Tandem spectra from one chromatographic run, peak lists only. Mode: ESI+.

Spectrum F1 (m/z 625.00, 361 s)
m/e;abundance
389.2511;100
551.3403;50
403.2303;23
112.1124;21
390.2547;19
552.3432;13
517.1744;11
607.3304;10
565.3188;8
149.0241;8
135.0808;8
359.2041;8
244.2066;8
507.3136;7
595.3665;7
252.1750;6
256.2053;6
114.0918;6
207.0664;6
254.1935;5
428.3327;5
123.0810;5

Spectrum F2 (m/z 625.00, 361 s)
m/e;abundance
389.2512;100
551.3401;41
403.2302;20
390.2545;19
112.1123;18
552.3438;10
517.1744;9
408.3116;9
595.3652;8
565.3190;8
244.2063;7
149.0241;6
135.0805;6
428.3320;6
507.3141;6
607.3309;6
359.2041;6
256.2068;5
114.0919;5
207.0661;5
252.1755;5
123.0810;5

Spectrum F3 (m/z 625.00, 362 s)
m/e;abundance
389.2514;100
551.3405;37
390.2552;19
403.2303;18
112.1124;16
408.3115;12
601.1901;12
595.3665;10
552.3434;10
428.3321;7
565.3193;7
517.1743;6
135.0808;6
149.0239;6
244.2063;6
335.1840;5
507.3144;5
114.0914;5
256.2057;5
242.2107;4
359.2037;4
123.0814;4

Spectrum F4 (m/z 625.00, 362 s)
m/e;abundance
389.2514;100
551.3408;34
601.1895;32
390.2549;19
403.2303;18
112.1124;16
408.3108;13
595.3661;12
552.3436;9
602.1938;9
428.3316;7
135.0811;7
565.3190;6
149.0239;5
335.1833;5
244.2063;5
114.0919;5
256.2065;5
424.1735;5
507.3123;4
242.2107;4
207.0660;4

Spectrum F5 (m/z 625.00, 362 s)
m/e;abundance
389.2514;100
601.1898;60
551.3409;33
390.2549;20
403.2301;19
602.1942;18
112.1124;17
595.3668;13
408.3113;10
552.3430;9
135.0809;8
428.3326;7
565.3202;6
149.0234;5
256.2069;5
335.1835;5
424.1743;5
244.2062;5
114.0920;4
596.3698;4
609.3466;4
404.2339;4

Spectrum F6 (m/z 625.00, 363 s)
m/e;abundance
389.2512;100
601.1893;88
551.3401;28
602.1932;26
403.2304;19
390.2549;19
595.3668;15
112.1124;15
135.0809;8
552.3428;7
149.0238;6
565.3196;6
256.2063;5
408.3100;5
603.1956;5
428.3330;5
335.1840;4
596.3687;4
244.2065;4
114.0918;4
242.2083;4
424.1738;4

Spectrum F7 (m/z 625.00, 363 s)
m/e;abundance
601.1897;100
389.2515;87
602.1938;29
551.3406;20
390.2550;17
403.2307;17
595.3665;14
112.1125;12
603.1957;6
135.0808;6
149.0239;6
552.3432;5
256.2062;4
565.3192;4
596.3710;4
617.1649;4
114.0922;3
244.2060;3
404.2336;3
601.4374;3
254.1933;3

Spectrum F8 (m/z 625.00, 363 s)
m/e;abundance
601.1896;100
389.2514;69
602.1934;30
551.3405;14
403.2305;14
390.2549;13
595.3666;12
112.1125;10
603.1956;7
149.0235;5
552.3439;4
135.0809;4
601.4372;4
617.1639;4
254.1924;3
596.3702;3
256.2061;3

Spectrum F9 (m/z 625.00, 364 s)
m/e;abundance
601.1899;100
389.2516;61
602.1936;29
403.2308;14
551.3406;13
595.3668;13
390.2551;11
112.1125;9
603.1961;7
149.0238;6
254.1925;5
617.1639;4
596.3708;4
601.4375;4
552.3439;3
256.2064;3
135.0811;3

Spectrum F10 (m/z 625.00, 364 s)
m/e;abundance
601.1898;100
389.2515;64
602.1934;29
595.3668;17
403.2306;15
551.3406;13
390.2549;12
112.1123;11
603.1964;6
254.1911;6
149.0237;6
596.3702;5
433.2778;4
552.3423;4
256.2061;4
519.3879;4
601.4374;3
427.2672;3
617.1651;3
135.0812;3

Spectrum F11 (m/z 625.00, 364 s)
m/e;abundance
601.1902;100
389.2518;86
602.1940;28
595.3671;27
403.2307;22
551.3406;19
112.1124;18
390.2552;16
254.1921;8
596.3702;7
433.2779;7
427.2667;6
149.0239;6
603.1969;6
256.2067;5
519.3893;5
552.3433;5
114.0916;5
518.2943;4
222.1274;4
404.2345;4
565.3201;4

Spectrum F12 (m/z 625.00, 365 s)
m/e;abundance
389.2514;100
601.1898;65
595.3670;36
403.2305;27
112.1124;22
551.3405;22
390.2549;19
602.1937;18
433.2779;11
596.3710;10
254.1925;8
427.2670;8
256.2066;7
149.0239;6
114.0918;6
222.1282;6
609.3472;5
519.3889;5
552.3437;5
244.2072;5
258.2222;5
565.3215;5

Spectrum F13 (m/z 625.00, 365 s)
m/e;abundance
389.2516;100
595.3673;41
403.2305;31
601.1906;30
112.1125;24
551.3403;22
390.2549;20
433.2777;14
596.3699;11
397.1266;9
256.2067;8
602.1940;8
406.3029;8
254.1929;7
222.1290;7
427.2678;7
114.0919;6
258.2223;6
404.2352;6
609.3456;6
244.2068;6
552.3436;6

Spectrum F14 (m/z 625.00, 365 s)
m/e;abundance
389.2523;100
595.3688;46
112.1124;43
403.2312;39
551.3420;21
433.2780;19
390.2565;18
397.1281;17
596.3729;12
406.3055;12
601.1929;10
105.0343;10
222.1279;9
83.0863;9
256.2070;9
114.0917;9
91.0543;8
77.0394;8
404.2355;8
100.1120;7
259.2191;7
244.2073;7

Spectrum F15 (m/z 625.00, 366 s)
m/e;abundance
389.2516;100
595.3672;62
403.2308;50
112.1125;36
433.2779;34
551.3406;27
397.1270;21
390.2551;19
596.3702;18
406.3038;14
441.2100;13
222.1285;13
256.2065;12
259.2191;11
114.0919;11
404.2342;11
609.3461;10
258.2219;9
244.2060;9
105.0340;8
491.2831;8
254.1925;8

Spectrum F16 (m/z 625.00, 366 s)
m/e;abundance
389.2516;100
595.3673;82
403.2304;70
433.2775;57
112.1125;47
551.3401;32
441.2106;27
596.3712;24
259.2183;22
397.1272;19
390.2549;18
256.2064;14
114.0922;14
619.4431;14
609.3468;13
406.3055;13
404.2339;13
135.0813;13
434.2817;12
222.1287;12
491.2831;12
387.2352;11

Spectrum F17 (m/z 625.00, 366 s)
m/e;abundance
595.3665;100
389.2517;93
433.2773;82
403.2301;79
112.1126;63
441.2100;38
619.4410;33
551.3398;33
259.2179;31
596.3702;27
434.2811;18
390.2550;18
256.2067;18
135.0809;17
387.2353;17
491.2806;16
114.0918;16
404.2330;15
609.3467;15
397.1273;14
123.0810;13
447.2560;13

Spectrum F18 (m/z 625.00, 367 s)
m/e;abundance
433.2779;100
595.3668;99
389.2512;75
403.2302;75
112.1124;63
619.4406;48
551.3399;31
441.2107;30
596.3697;30
259.2185;29
135.0809;22
434.2815;21
447.2563;18
256.2065;18
387.2364;18
609.3458;17
114.0916;17
491.2835;15
390.2545;14
416.3159;14
620.4429;14
404.2334;14

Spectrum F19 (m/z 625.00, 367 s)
m/e;abundance
433.2779;100
595.3668;91
403.2302;65
112.1124;64
389.2520;55
619.4406;46
596.3707;27
551.3398;25
447.2560;22
434.2817;22
135.0808;22
441.2111;21
256.2062;18
259.2183;17
387.2354;17
620.4443;17
609.3462;17
114.0917;16
491.2825;15
416.3153;15
506.3570;14
404.2345;13

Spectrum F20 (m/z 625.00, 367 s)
m/e;abundance
433.2778;100
595.3666;83
112.1127;59
403.2304;57
389.2513;36
619.4412;34
506.3567;29
447.2565;27
596.3702;23
434.2815;22
135.0813;20
551.3400;20
387.2355;18
256.2056;16
491.2811;15
609.3444;15
114.0918;14
240.1762;13
254.1920;12
252.1758;12
123.0809;11
258.2221;11

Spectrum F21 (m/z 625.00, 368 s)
m/e;abundance
433.2776;100
595.3665;69
112.1126;52
403.2298;49
506.3568;39
447.2563;32
389.2514;29
596.3710;21
434.2816;21
619.4404;20
387.2362;17
135.0811;15
551.3389;15
256.2057;14
491.2826;14
254.1914;14
609.3462;13
114.0923;13
240.1757;12
252.1753;12
258.2221;11
123.0811;11

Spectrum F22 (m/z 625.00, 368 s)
m/e;abundance
433.2776;100
595.3666;59
112.1125;48
403.2300;43
506.3571;41
447.2567;33
389.2517;22
434.2809;22
596.3698;17
387.2349;15
455.3525;14
491.2826;14
256.2069;14
254.1923;13
258.2219;12
551.3401;12
609.3472;11
135.0812;11
114.0916;11
240.1754;10
619.4402;10
507.3594;10

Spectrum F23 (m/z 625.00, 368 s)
m/e;abundance
433.2776;100
595.3667;51
112.1125;45
403.2299;32
447.2565;32
506.3566;30
434.2809;21
455.3523;20
389.2501;19
387.2361;16
596.3696;15
491.2820;13
254.1916;13
256.2064;12
547.1865;11
258.2225;11
609.3458;10
240.1748;10
114.0917;10
551.3400;9
135.0810;9
473.3624;9

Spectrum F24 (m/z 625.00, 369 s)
m/e;abundance
433.2776;100
595.3664;46
112.1122;41
447.2560;31
403.2299;22
434.2810;21
455.3521;19
547.1850;18
389.2507;18
387.2352;16
491.2826;15
596.3704;13
258.2224;13
506.3561;12
254.1912;12
256.2062;10
114.0920;10
240.1759;10
421.1843;10
335.1841;10
609.3449;9
123.0809;9

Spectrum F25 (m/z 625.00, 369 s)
m/e;abundance
433.2777;100
112.1124;43
595.3661;42
447.2561;32
434.2813;21
547.1854;20
403.2293;19
387.2354;17
389.2502;17
421.1859;16
491.2819;15
596.3706;13
254.1924;12
619.4396;12
258.2220;12
455.3514;11
335.1837;11
452.2091;11
114.0921;10
256.2071;10
240.1754;10
135.0805;9

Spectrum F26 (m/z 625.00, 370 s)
m/e;abundance
433.2774;100
112.1125;45
447.2561;38
595.3664;38
452.2074;24
434.2809;21
421.1858;17
619.4388;17
403.2294;16
387.2350;16
547.1858;16
389.2505;15
491.2829;14
335.1838;12
258.2217;11
114.0924;11
428.3375;11
254.1915;11
596.3698;11
477.3032;11
397.1266;11
105.0336;10

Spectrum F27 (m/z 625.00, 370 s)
m/e;abundance
433.2775;100
447.2565;49
112.1126;46
595.3667;36
452.2074;34
434.2809;21
421.1864;19
619.4401;19
477.3030;15
387.2351;14
491.2827;14
389.2509;14
428.3369;14
403.2293;13
258.2219;12
105.0339;12
559.2522;12
142.1230;12
314.2332;12
519.3877;11
254.1912;11
448.2606;11

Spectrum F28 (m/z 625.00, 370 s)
m/e;abundance
433.2774;100
447.2565;58
112.1125;48
452.2070;39
595.3660;34
477.3028;23
434.2812;23
619.4398;18
421.1864;18
105.0341;16
491.2833;15
428.3367;15
258.2220;15
314.2336;14
519.3882;13
389.2495;13
403.2277;13
254.1914;13
448.2602;13
387.2357;12
135.0807;12
142.1234;12

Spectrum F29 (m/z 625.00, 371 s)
m/e;abundance
433.2775;100
447.2563;69
112.1123;52
595.3662;35
452.2072;34
477.3022;32
434.2805;21
105.0340;18
491.2818;16
258.2219;16
428.3372;16
389.2507;15
254.1914;15
135.0813;15
314.2332;15
142.1231;14
448.2590;14
91.0547;13
114.0919;13
619.4384;12
421.1831;12
381.1324;11

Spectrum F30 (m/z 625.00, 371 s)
m/e;abundance
433.2773;100
447.2564;75
112.1125;57
381.1317;47
477.3038;44
595.3656;35
452.2077;25
91.0548;24
434.2809;22
389.2505;20
105.0343;20
428.3365;19
491.2826;19
258.2216;19
135.0811;17
254.1917;16
448.2616;15
314.2333;15
142.1229;14
114.0921;13
123.0807;12
421.1861;12

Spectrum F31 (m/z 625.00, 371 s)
m/e;abundance
381.1313;100
433.2772;78
447.2562;60
112.1125;47
477.3030;46
91.0547;38
595.3657;28
382.1346;22
434.2805;17
461.1425;17
389.2507;16
105.0338;16
491.2826;16
258.2223;15
428.3366;15
135.0808;14
265.1081;13
448.2603;13
397.1248;13
142.1227;13
254.1914;13
314.2328;12

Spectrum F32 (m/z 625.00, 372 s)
m/e;abundance
381.1311;100
433.2773;38
91.0546;34
447.2564;34
477.3034;34
112.1127;25
382.1348;21
595.3655;14
461.1426;12
265.1082;10
389.2509;9
258.2224;9
491.2809;9
434.2819;8
105.0342;8
428.3369;7
478.3070;7
207.0656;7
397.1233;7
448.2610;7
135.0811;7
314.2327;7

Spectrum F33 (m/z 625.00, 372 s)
m/e;abundance
381.1315;100
91.0546;33
477.3036;28
433.2774;24
447.2567;23
382.1350;21
112.1125;16
461.1429;10
595.3663;8
265.1082;8
478.3076;6
389.2502;6
491.2815;6
207.0655;5
258.2222;5
448.2601;5
105.0338;5
434.2812;5
428.3362;5
421.1858;5
149.0236;4
254.1919;4

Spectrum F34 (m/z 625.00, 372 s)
m/e;abundance
381.1313;100
91.0545;33
477.3037;28
382.1346;21
447.2565;20
433.2773;18
112.1122;12
461.1425;9
595.3649;7
265.1079;6
478.3078;6
421.1861;5
519.3871;5
491.2817;5
448.2593;5
105.0339;5
207.0659;5
389.2493;4
258.2223;4
434.2817;4
535.3077;4
314.2327;3

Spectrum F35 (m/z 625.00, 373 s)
m/e;abundance
381.1312;100
91.0546;35
477.3035;30
382.1346;22
447.2567;20
433.2774;15
112.1126;11
461.1425;9
519.3881;8
478.3075;7
265.1081;6
421.1855;6
221.0929;6
595.3660;5
448.2607;4
258.2217;4
491.2822;4
105.0339;4
207.0664;4
389.2502;4
430.2352;4
149.0237;4

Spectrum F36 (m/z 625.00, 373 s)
m/e;abundance
381.1314;100
91.0546;38
477.3039;36
447.2565;22
382.1349;21
433.2777;14
112.1125;13
519.3882;11
221.0930;10
461.1429;9
478.3071;8
421.1856;7
265.1075;6
430.2350;5
595.3665;5
210.1486;5
491.2829;5
448.2608;5
120.0815;5
270.2223;5
535.3088;4
258.2215;4

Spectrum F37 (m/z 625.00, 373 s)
m/e;abundance
381.1314;100
477.3039;50
91.0546;38
447.2571;26
382.1350;21
112.1125;17
433.2773;17
221.0929;14
519.3882;13
461.1427;12
478.3081;11
421.1866;8
270.2219;8
430.2351;7
210.1482;7
491.2816;7
406.3045;6
120.0814;6
265.1086;6
595.3661;6
535.3088;6
258.2224;6

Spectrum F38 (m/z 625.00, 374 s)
m/e;abundance
381.1313;100
477.3039;80
91.0547;40
447.2564;34
112.1126;26
433.2772;24
382.1345;19
478.3075;19
221.0928;16
461.1424;16
519.3880;15
270.2224;12
491.2821;11
406.3047;11
258.2222;10
421.1870;10
254.1929;9
619.4407;9
535.3089;9
210.1493;9
430.2345;9
595.3652;8

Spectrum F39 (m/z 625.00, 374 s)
m/e;abundance
477.3040;100
381.1317;65
447.2568;36
112.1126;32
91.0546;27
433.2774;26
478.3079;24
461.1426;19
491.2818;16
619.4402;14
270.2220;14
382.1352;13
258.2224;12
221.0932;12
535.3094;12
421.1860;11
254.1929;11
406.3048;11
519.3879;10
405.1933;10
428.3378;9
114.0921;9

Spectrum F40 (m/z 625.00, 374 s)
m/e;abundance
477.3044;100
112.1125;31
447.2568;31
381.1318;26
478.3081;23
461.1432;23
433.2775;21
491.2827;16
91.0548;14
619.4407;12
258.2220;12
270.2228;12
535.3087;12
421.1863;11
265.1087;10
254.1927;10
207.0663;9
428.3378;8
114.0920;8
149.0240;8
405.1924;8
142.1231;7

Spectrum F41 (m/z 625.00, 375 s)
m/e;abundance
477.3044;100
447.2569;28
112.1127;27
461.1436;24
478.3083;23
433.2777;17
491.2832;16
421.1860;13
265.1090;13
258.2228;13
535.3090;11
207.0662;10
270.2224;10
149.0241;10
254.1919;9
381.1322;9
91.0546;9
619.4403;9
291.1581;8
428.3369;7
114.0920;7
142.1233;7

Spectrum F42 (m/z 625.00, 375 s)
m/e;abundance
477.3041;100
461.1427;27
112.1125;26
447.2560;25
478.3072;22
491.2823;17
265.1081;16
433.2771;15
421.1860;15
207.0661;13
258.2225;13
535.3093;12
149.0237;11
254.1913;9
291.1583;9
270.2223;8
114.0920;8
428.3370;8
123.0814;8
91.0546;7
266.1912;6
135.0812;6

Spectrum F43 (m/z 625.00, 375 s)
m/e;abundance
477.3038;100
112.1126;27
461.1427;27
478.3076;23
447.2561;21
265.1087;18
421.1868;17
491.2826;17
207.0661;14
433.2765;13
535.3092;13
258.2221;13
149.0238;12
254.1917;11
291.1570;9
521.3290;8
270.2220;8
152.1075;8
428.3369;7
123.0811;7
142.1234;7
242.1953;6

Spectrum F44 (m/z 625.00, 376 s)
m/e;abundance
477.3042;100
112.1128;26
461.1426;24
478.3077;23
491.2827;19
447.2566;19
152.1075;16
265.1087;16
421.1857;15
254.1917;14
207.0662;13
258.2226;13
521.3301;12
535.3093;12
149.0241;11
433.2779;10
124.1127;9
291.1575;9
292.1888;8
270.2218;8
114.0921;7
222.1284;7

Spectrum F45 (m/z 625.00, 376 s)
m/e;abundance
477.3040;100
112.1126;27
152.1075;27
478.3076;23
491.2827;22
461.1428;20
521.3294;18
254.1912;16
447.2564;16
421.1855;16
265.1082;14
535.3090;14
124.1124;14
258.2223;13
292.1886;13
485.1783;12
207.0658;12
149.0239;10
433.2766;9
270.2223;8
571.1794;8
291.1578;8

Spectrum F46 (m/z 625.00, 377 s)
m/e;abundance
477.3040;100
491.2830;27
521.3294;26
485.1793;26
152.1075;26
112.1125;24
478.3082;24
571.1793;16
461.1425;16
421.1851;16
292.1890;15
254.1914;15
535.3085;14
447.2562;14
124.1124;13
258.2219;13
207.0664;11
265.1083;10
149.0233;9
270.2220;8
433.2777;8
291.1574;7

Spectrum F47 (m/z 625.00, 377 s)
m/e;abundance
477.3036;100
485.1788;47
521.3292;35
491.2829;34
571.1790;29
112.1123;24
478.3075;23
421.1858;20
152.1072;18
461.1429;16
535.3093;15
254.1910;14
447.2557;14
292.1886;14
258.2223;13
397.1266;13
577.1953;11
486.1830;11
265.1084;10
124.1124;9
522.3331;9
207.0656;9

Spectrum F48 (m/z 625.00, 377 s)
m/e;abundance
477.3036;100
485.1788;67
397.1267;49
521.3299;44
571.1794;44
491.2824;41
112.1125;26
478.3075;24
421.1865;24
461.1424;20
535.3084;17
486.1833;16
577.1957;15
447.2551;14
292.1893;13
258.2222;12
572.1837;12
254.1918;12
265.1106;12
353.2286;12
522.3326;12
207.0659;10

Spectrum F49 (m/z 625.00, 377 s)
m/e;abundance
397.1259;100
477.3034;74
485.1786;48
521.3292;44
571.1788;37
491.2823;32
398.1299;21
112.1123;20
421.1892;18
461.1424;17
478.3069;17
265.1114;13
535.3076;12
577.1948;11
522.3333;11
353.2282;11
486.1822;11
207.0663;10
572.1815;10
447.2530;10
258.2224;9
149.0237;8

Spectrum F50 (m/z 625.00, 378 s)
m/e;abundance
397.1265;100
477.3036;35
521.3295;26
398.1299;21
485.1795;17
491.2827;16
571.1798;14
112.1126;9
461.1435;9
265.1112;8
478.3070;8
421.1882;8
353.2292;7
522.3329;6
535.3077;6
207.0663;6
149.0240;6
349.1975;5
305.1006;5
447.2527;5
268.2064;5
258.2227;5

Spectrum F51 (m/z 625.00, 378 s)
m/e;abundance
397.1265;100
477.3038;25
521.3300;23
398.1302;22
491.2823;12
571.1801;8
112.1124;8
265.1106;7
461.1430;7
485.1799;6
478.3068;6
522.3334;6
207.0660;5
353.2301;5
149.0239;5
535.3098;5
268.2062;4
453.1168;4
349.1986;4
438.2294;4
305.1009;4
393.2259;4

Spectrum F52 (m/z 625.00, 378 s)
m/e;abundance
397.1263;100
521.3298;29
477.3035;25
398.1299;21
491.2817;12
265.1093;8
112.1126;8
522.3329;7
353.2294;7
461.1425;7
571.1795;6
207.0656;6
478.3065;5
149.0238;5
453.1166;5
535.3068;5
438.2294;5
421.2188;5
258.2227;5
347.1843;4
305.1004;4
349.1991;4

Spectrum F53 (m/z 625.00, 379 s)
m/e;abundance
397.1263;100
521.3298;45
477.3034;33
398.1302;20
491.2824;18
353.2296;12
112.1127;12
265.1091;11
522.3329;11
461.1436;9
207.0655;8
571.1793;8
149.0238;8
478.3066;8
258.2221;7
331.2748;7
535.3066;7
347.1836;6
453.1167;6
349.2000;6
291.1576;6
438.2302;6

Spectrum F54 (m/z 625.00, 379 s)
m/e;abundance
397.1263;100
521.3300;95
477.3037;63
491.2823;37
353.2298;31
522.3337;24
112.1125;22
398.1306;21
331.2749;20
265.1082;18
258.2223;17
571.1801;16
461.1433;15
478.3073;14
207.0659;13
535.3080;13
149.0235;12
369.1957;12
347.1846;12
349.1980;11
291.1573;11
391.2087;11

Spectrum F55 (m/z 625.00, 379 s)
m/e;abundance
521.3303;100
477.3033;58
353.2290;38
397.1261;37
491.2826;35
522.3331;24
112.1123;21
331.2749;20
258.2224;20
380.1844;20
369.1952;19
571.1796;14
265.1078;13
478.3061;13
535.3068;13
461.1429;12
207.0658;11
254.1913;10
347.1836;10
421.2211;10
391.2091;9
579.3340;9

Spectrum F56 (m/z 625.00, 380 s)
m/e;abundance
521.3300;100
477.3039;53
353.2296;41
491.2829;34
380.1851;30
522.3335;25
369.1955;24
112.1126;21
258.2226;20
331.2749;17
535.3082;13
478.3069;12
397.1270;11
265.1087;10
270.2226;10
207.0661;10
579.3349;9
254.1918;9
354.2319;9
571.1801;9
135.0813;9
381.1898;8

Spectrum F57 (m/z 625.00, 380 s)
m/e;abundance
521.3298;100
477.3036;44
353.2294;40
380.1843;40
491.2824;28
522.3339;25
369.1956;23
112.1124;22
258.2222;19
535.3088;13
135.0811;11
331.2751;11
254.1919;10
478.3072;10
579.3352;10
381.1887;10
270.2221;9
207.0662;9
354.2315;9
265.1082;8
149.0238;8
121.0293;8

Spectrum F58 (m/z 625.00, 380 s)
m/e;abundance
521.3303;100
380.1841;44
477.3039;36
353.2293;33
522.3337;26
491.2828;24
112.1126;23
369.1961;20
258.2221;17
535.3082;13
149.0241;13
135.0813;12
121.0296;12
381.1880;11
270.2222;10
254.1922;10
579.3346;10
207.0659;9
493.1692;9
265.1085;9
478.3072;8
266.1911;8

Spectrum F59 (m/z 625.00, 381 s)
m/e;abundance
521.3303;100
380.1841;41
477.3039;32
149.0240;25
522.3336;25
112.1125;22
353.2297;21
491.2826;19
121.0291;17
258.2222;14
535.3095;14
369.1959;13
207.0662;13
493.1710;12
135.0810;12
579.3357;10
381.1886;10
270.2221;10
254.1919;10
265.1078;9
266.1913;8
259.0980;8

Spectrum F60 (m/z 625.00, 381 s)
m/e;abundance
521.3304;100
149.0240;45
380.1843;35
477.3036;28
522.3339;26
121.0292;23
395.0742;22
112.1126;21
207.0662;20
491.2827;18
493.1700;15
258.2225;14
535.3087;14
353.2294;12
270.2220;11
135.0812;10
579.3361;10
254.1921;10
265.1081;10
381.1882;8
266.1915;8
369.1961;7

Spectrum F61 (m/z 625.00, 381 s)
m/e;abundance
521.3318;100
149.0240;77
395.0757;44
112.1127;37
121.0294;36
207.0659;27
477.3057;25
522.3358;25
380.1852;25
65.0390;19
493.1705;16
491.2842;16
258.2230;16
535.3120;14
270.2229;12
254.1926;12
265.1087;12
135.0813;10
579.3394;10
91.0544;9
83.0864;9
353.2290;9

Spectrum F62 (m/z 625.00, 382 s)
m/e;abundance
521.3306;100
149.0239;70
395.0746;51
207.0664;29
121.0292;29
522.3339;25
112.1124;24
477.3039;23
491.2830;17
493.1699;16
535.3087;16
258.2225;15
380.1852;15
565.3561;15
270.2220;12
579.3356;12
265.1087;12
254.1917;11
353.2295;9
396.0781;9
135.0812;9
266.1921;7

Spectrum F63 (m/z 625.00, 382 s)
m/e;abundance
521.3305;100
149.0239;56
395.0750;40
522.3335;25
112.1127;24
207.0663;23
477.3037;21
121.0291;20
565.3564;20
535.3085;17
353.2297;16
258.2220;15
491.2823;14
493.1690;13
270.2227;12
579.3359;12
254.1923;12
151.0336;10
265.1079;9
369.1952;9
135.0816;7
396.0784;7

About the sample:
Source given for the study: cover crops
Setting: hydroponic
Material: root exudate
Method: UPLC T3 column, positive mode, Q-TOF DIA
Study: CoverCrop RootExudates LCMS/MS DIA
Keywords: cover crops, root exudates
